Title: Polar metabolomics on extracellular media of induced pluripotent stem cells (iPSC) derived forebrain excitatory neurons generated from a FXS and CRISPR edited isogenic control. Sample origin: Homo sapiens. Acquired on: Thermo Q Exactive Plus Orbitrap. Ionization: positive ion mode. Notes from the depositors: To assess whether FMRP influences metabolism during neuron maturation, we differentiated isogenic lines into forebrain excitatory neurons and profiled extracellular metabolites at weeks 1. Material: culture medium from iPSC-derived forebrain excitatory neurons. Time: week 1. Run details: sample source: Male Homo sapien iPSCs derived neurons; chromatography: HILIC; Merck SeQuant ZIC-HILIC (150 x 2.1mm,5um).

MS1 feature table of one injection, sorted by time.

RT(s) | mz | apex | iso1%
79 | 153.139 | 2.5e4 | -
80 | 337.296 | 3.9e4 | -
80 | 190.134 | 3.3e4 | -
80 | 214.984 | 2.8e4 | -
80 | 255.137 | 2.8e4 | -
82 | 152.118 | 2.9e4 | -
82 | 438.379 | 2.7e4 | -
83 | 122.071 | 3.4e5 | -
83 | 148.087 | 1.8e5 | -
83 | 128.107 | 1.1e5 | -
83 | 199.152 | 6.5e4 | -
83 | 127.098 | 4.0e4 | -
83 | 200.093 | 3.2e4 | -
83 | 140.093 | 2.9e4 | -
83 | 177.066 | 2.4e4 | -
85 | 164.082 | 1.1e5 | -
85 | 182.093 | 7.2e4 | -
85 | 107.049 | 3.0e4 | -
85 | 179.118 | 2.8e4 | -
86 | 230.139 | 3.8e4 | -
86 | 156.113 | 3.7e4 | -
86 | 225.123 | 3.3e4 | -
86 | 174.055 | 3.0e4 | -
86 | 174.149 | 2.9e4 | -
87 | 183.078 | 3.5e4 | -
87 | 137.090 | 2.8e4 | -
89 | 140.107 | 4.2e4 | -
89 | 128.090 | 2.9e4 | -
89 | 186.149 | 2.9e4 | -
89 | 232.170 | 2.6e4 | -
89 | 188.107 | 2.4e4 | -
90 | 208.023 | 6.1e4 | -
90 | 142.061 | 4.7e4 | -
90 | 296.051 | 4.0e4 | -
90 | 106.065 | 3.9e4 | -
90 | 215.094 | 3.8e4 | -
90 | 168.062 | 3.3e4 | -
92 | 85.040 | 4.2e4 | -
92 | 183.124 | 2.9e4 | -
92 | 168.946 | 2.8e4 | -
